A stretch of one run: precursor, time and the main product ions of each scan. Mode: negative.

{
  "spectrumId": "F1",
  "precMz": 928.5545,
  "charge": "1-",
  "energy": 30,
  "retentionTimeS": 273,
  "peaks": [[788.699, 13], [408.830, 12], [281.248, 100], [151.819, 11], [138.925, 12], [111.046, 17]]
}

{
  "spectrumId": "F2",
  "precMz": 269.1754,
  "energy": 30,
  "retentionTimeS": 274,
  "peaks": [[269.243, 100], [269.210, 8], [269.176, 5], [269.141, 3], [268.236, 20]]
}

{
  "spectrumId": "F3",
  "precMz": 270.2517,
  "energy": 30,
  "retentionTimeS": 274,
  "peaks": [[270.248, 100], [183.103, 24], [124.821, 20], [92.873, 19], [82.498, 17], [50.434, 17]]
}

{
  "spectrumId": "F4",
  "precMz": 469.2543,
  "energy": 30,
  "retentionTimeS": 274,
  "peaks": [[310.277, 48], [61.988, 53], [60.067, 43], [59.014, 100]]
}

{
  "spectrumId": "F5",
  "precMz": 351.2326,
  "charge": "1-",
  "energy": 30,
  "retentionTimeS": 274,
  "peaks": [[351.233, 100], [335.200, 1], [269.242, 2], [255.234, 1], [59.014, 1]]
}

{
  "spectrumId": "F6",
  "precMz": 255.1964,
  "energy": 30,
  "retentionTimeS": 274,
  "peaks": [[255.303, 1], [255.287, 1], [255.233, 100], [255.201, 3], [255.161, 1]]
}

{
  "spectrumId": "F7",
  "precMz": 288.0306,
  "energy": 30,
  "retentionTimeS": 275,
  "peaks": [[227.973, 11], [203.973, 12], [185.963, 6], [59.014, 100]]
}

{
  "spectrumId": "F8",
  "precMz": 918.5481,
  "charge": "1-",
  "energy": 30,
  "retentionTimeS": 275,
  "peaks": [[317.215, 22], [315.198, 19], [303.234, 100], [301.216, 71], [224.070, 16], [168.044, 20], [109.060, 15], [100.934, 23]]
}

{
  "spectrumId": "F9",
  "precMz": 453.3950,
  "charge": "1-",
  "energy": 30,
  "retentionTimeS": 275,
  "peaks": [[453.400, 100], [434.707, 8], [391.393, 9], [347.076, 8], [233.957, 9], [202.812, 7], [70.095, 9], [59.014, 8]]
}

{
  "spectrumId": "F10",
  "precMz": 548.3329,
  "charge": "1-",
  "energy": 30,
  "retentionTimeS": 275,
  "peaks": [[467.330, 6], [466.331, 100]]
}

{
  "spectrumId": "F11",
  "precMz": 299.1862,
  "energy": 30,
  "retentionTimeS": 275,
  "peaks": [[299.189, 100], [217.004, 68], [163.212, 42], [107.011, 38], [87.009, 41], [59.014, 48]]
}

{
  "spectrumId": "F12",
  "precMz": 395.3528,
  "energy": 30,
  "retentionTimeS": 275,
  "peaks": [[183.093, 100], [149.952, 83], [57.080, 78], [56.953, 77], [50.997, 84]]
}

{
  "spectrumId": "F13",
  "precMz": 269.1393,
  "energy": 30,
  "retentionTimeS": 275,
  "peaks": [[57.034, 100]]
}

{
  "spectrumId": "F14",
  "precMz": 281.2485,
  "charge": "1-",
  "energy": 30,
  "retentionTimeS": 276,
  "peaks": [[281.330, 1], [281.249, 100], [281.183, 1], [281.141, 1]]
}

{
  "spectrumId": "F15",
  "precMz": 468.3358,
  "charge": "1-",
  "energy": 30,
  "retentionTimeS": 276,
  "peaks": [[468.336, 100], [400.130, 8], [256.094, 7], [65.080, 8], [61.988, 12]]
}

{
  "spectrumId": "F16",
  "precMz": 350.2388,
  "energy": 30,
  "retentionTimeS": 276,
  "peaks": [[350.240, 12], [268.271, 8], [268.236, 100], [267.232, 14], [71.936, 5], [66.990, 5], [61.988, 8], [59.014, 9]]
}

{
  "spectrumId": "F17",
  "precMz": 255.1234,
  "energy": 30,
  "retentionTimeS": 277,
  "peaks": [[255.303, 1], [255.286, 1], [255.233, 100], [255.200, 5], [255.161, 1]]
}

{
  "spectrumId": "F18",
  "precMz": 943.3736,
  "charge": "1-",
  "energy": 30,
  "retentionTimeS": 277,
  "peaks": [[943.371, 100], [867.522, 10], [785.143, 10], [295.264, 17], [271.953, 9], [255.801, 9], [100.934, 11]]
}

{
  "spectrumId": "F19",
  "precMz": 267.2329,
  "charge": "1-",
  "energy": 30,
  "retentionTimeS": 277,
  "peaks": [[267.308, 1], [267.293, 1], [267.233, 100], [267.158, 1]]
}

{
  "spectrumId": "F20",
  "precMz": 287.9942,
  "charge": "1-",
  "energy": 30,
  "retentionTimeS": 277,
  "peaks": [[227.973, 17], [203.973, 14], [185.963, 7], [59.014, 100]]
}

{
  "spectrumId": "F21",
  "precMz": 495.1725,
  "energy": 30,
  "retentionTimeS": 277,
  "peaks": [[435.152, 100], [298.284, 28], [297.280, 47], [59.014, 53]]
}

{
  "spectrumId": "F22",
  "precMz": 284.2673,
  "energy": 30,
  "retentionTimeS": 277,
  "peaks": [[284.268, 100], [181.987, 8], [59.014, 11], [51.070, 8]]
}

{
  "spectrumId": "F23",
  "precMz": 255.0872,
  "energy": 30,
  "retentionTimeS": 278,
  "peaks": [[255.303, 1], [255.286, 1], [255.233, 100], [255.201, 4], [255.163, 1]]
}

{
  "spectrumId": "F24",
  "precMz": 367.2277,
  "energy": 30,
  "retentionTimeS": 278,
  "peaks": [[367.231, 100], [254.042, 53], [51.950, 60]]
}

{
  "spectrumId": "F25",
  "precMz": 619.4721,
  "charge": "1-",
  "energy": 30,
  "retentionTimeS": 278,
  "peaks": [[351.232, 100], [281.213, 4], [267.233, 31], [158.976, 6]]
}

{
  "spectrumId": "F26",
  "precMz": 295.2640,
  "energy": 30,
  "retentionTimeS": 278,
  "peaks": [[295.264, 100], [251.164, 13], [107.061, 13], [50.941, 14]]
}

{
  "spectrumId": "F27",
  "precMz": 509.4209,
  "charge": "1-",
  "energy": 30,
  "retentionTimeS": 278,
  "peaks": [[509.422, 100], [429.721, 11], [421.675, 12], [76.001, 12], [59.013, 10]]
}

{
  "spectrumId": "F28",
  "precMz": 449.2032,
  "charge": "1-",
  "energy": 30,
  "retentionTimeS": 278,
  "peaks": [[252.773, 6], [160.086, 35], [159.085, 100], [91.022, 12], [61.988, 15]]
}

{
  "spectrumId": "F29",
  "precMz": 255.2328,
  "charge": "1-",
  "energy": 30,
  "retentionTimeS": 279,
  "peaks": [[255.303, 1], [255.288, 1], [255.233, 100], [255.201, 4], [255.162, 1]]
}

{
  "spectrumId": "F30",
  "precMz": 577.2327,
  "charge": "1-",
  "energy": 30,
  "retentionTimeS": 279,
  "peaks": [[577.235, 39], [562.204, 14], [561.202, 100], [493.140, 91], [293.072, 9]]
}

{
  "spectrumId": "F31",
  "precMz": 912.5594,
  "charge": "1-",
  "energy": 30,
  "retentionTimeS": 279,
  "peaks": [[865.982, 15], [838.521, 50], [389.363, 13], [281.249, 100]]
}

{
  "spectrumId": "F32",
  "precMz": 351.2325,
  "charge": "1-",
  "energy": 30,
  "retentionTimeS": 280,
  "peaks": [[351.233, 100], [335.202, 1], [307.301, 1], [269.248, 2], [255.233, 2], [59.014, 1]]
}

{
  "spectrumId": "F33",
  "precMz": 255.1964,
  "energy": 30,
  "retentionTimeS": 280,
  "peaks": [[255.303, 1], [255.287, 1], [255.233, 100], [255.201, 4], [255.162, 1]]
}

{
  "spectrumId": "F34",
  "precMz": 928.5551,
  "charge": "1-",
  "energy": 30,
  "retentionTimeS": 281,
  "peaks": [[595.244, 9], [295.267, 11], [281.249, 100], [224.068, 12], [153.057, 12], [152.995, 15], [111.045, 10]]
}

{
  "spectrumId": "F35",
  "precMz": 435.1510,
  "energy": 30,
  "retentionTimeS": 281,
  "peaks": [[435.152, 100], [401.221, 5], [295.858, 5], [255.232, 15], [190.069, 5], [100.970, 5], [88.981, 5], [73.029, 5], [59.014, 11], [52.928, 5]]
}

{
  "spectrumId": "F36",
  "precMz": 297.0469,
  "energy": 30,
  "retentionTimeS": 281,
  "peaks": [[297.048, 100], [223.808, 55], [215.092, 59], [203.160, 51], [105.943, 48]]
}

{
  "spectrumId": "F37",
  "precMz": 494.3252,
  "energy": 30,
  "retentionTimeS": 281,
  "peaks": [[467.738, 9], [435.151, 100], [297.279, 13], [202.968, 6], [167.159, 6], [156.194, 7], [125.929, 6], [112.844, 8], [61.988, 16], [59.014, 47]]
}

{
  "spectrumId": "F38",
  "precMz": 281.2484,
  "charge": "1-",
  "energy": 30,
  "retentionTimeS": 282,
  "peaks": [[281.330, 1], [281.312, 1], [281.249, 100], [281.183, 1], [281.141, 1]]
}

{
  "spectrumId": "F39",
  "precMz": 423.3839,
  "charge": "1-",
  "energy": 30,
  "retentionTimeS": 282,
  "peaks": [[423.385, 100], [176.050, 2], [61.988, 2], [59.014, 2]]
}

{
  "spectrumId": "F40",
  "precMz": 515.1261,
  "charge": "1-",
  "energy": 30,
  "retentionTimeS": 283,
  "peaks": [[366.075, 7], [348.418, 8], [322.876, 7], [293.070, 78], [225.007, 100], [129.034, 6], [61.988, 8], [59.014, 13], [54.909, 7]]
}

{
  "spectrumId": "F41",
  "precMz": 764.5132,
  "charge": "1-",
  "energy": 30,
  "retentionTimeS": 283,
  "peaks": [[764.515, 100], [487.660, 5], [424.710, 6], [340.046, 5], [287.913, 5], [215.018, 5], [162.797, 5], [84.947, 7]]
}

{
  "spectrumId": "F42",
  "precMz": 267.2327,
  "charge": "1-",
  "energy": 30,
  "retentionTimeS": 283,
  "peaks": [[267.233, 100], [87.009, 1]]
}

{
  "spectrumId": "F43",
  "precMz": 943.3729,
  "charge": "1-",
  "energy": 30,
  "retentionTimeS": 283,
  "peaks": [[943.370, 100], [411.001, 6], [295.264, 7], [141.017, 7]]
}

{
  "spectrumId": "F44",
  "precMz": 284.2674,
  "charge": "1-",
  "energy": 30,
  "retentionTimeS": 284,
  "peaks": [[284.268, 100], [223.937, 8], [121.030, 7], [70.016, 6]]
}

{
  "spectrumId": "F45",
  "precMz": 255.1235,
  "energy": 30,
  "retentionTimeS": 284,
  "peaks": [[255.303, 1], [255.233, 100], [255.201, 4], [255.162, 1]]
}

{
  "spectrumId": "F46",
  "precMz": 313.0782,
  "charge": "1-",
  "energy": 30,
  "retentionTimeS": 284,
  "peaks": [[175.256, 21], [124.563, 18], [91.022, 100], [76.303, 21], [59.014, 29]]
}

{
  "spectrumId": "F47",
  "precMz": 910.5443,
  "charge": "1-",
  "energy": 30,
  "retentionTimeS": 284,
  "peaks": [[910.551, 22], [889.875, 19], [836.511, 66], [769.561, 21], [347.187, 48], [281.250, 100], [111.045, 27]]
}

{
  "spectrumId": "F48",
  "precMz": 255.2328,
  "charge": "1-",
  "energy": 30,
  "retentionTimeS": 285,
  "peaks": [[255.303, 1], [255.233, 100], [255.201, 4], [255.162, 1]]
}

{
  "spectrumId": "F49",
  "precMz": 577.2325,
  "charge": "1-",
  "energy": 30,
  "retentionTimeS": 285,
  "peaks": [[577.232, 40], [561.202, 100], [493.138, 68], [428.989, 16], [197.839, 15], [135.033, 15]]
}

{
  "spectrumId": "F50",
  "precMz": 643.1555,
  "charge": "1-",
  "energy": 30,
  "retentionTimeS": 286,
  "peaks": [[625.829, 11], [421.102, 15], [353.037, 100], [284.974, 48], [209.120, 9], [119.926, 8], [101.870, 10], [80.085, 10]]
}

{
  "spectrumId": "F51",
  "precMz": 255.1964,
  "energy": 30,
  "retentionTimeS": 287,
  "peaks": [[255.233, 100], [255.203, 3], [255.162, 1]]
}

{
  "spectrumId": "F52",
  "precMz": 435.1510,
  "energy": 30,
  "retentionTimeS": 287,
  "peaks": [[435.152, 100], [419.118, 6], [299.004, 5], [255.232, 23], [218.023, 5], [154.017, 5], [61.014, 4], [59.031, 5], [59.014, 12]]
}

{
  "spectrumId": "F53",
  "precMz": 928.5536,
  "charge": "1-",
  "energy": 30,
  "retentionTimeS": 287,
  "peaks": [[570.401, 36], [386.215, 30], [321.999, 34], [295.265, 34], [281.250, 100], [152.997, 43]]
}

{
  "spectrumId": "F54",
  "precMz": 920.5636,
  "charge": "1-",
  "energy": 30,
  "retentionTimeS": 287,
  "peaks": [[319.230, 72], [306.793, 25], [303.233, 100], [301.218, 73], [249.150, 31]]
}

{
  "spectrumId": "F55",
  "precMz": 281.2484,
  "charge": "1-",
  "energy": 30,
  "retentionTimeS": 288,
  "peaks": [[281.330, 1], [281.249, 100], [281.183, 1], [281.141, 1]]
}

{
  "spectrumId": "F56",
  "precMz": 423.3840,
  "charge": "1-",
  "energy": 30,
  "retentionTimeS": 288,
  "peaks": [[423.385, 100], [236.002, 2], [227.842, 2], [200.191, 2], [159.085, 2], [131.040, 2], [99.136, 2], [61.988, 2]]
}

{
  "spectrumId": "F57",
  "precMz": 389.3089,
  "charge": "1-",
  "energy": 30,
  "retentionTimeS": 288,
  "peaks": [[297.993, 5], [113.061, 6], [87.009, 6], [59.014, 100]]
}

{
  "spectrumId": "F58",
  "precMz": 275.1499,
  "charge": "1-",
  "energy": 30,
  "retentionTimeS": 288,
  "peaks": [[275.152, 100], [244.848, 32], [196.969, 32], [143.072, 39], [109.121, 35], [104.922, 32], [99.045, 38], [87.008, 41], [59.014, 86]]
}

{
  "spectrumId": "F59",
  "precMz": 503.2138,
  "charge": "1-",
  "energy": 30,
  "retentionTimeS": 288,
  "peaks": [[503.214, 100], [251.225, 5], [204.131, 5], [137.118, 5], [97.066, 6], [85.900, 5], [82.952, 5], [63.978, 5], [59.014, 10], [55.913, 6]]
}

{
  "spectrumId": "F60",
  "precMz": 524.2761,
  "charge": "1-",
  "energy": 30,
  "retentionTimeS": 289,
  "peaks": [[524.278, 100], [353.039, 42], [346.178, 89], [206.976, 30], [192.008, 29], [144.130, 27], [61.988, 63]]
}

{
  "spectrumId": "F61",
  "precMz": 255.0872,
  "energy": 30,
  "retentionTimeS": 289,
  "peaks": [[255.304, 1], [255.233, 100], [255.162, 1]]
}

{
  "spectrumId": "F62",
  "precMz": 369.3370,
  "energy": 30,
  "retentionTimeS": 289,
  "peaks": [[135.944, 44], [59.014, 100]]
}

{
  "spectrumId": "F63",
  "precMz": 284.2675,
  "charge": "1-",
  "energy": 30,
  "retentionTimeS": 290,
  "peaks": [[284.267, 100], [87.009, 10], [57.041, 7]]
}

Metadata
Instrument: Thermo Orbitrap ID-X Tribrid
Run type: pooled QC
Method: negative mode lipidomics, C18
Run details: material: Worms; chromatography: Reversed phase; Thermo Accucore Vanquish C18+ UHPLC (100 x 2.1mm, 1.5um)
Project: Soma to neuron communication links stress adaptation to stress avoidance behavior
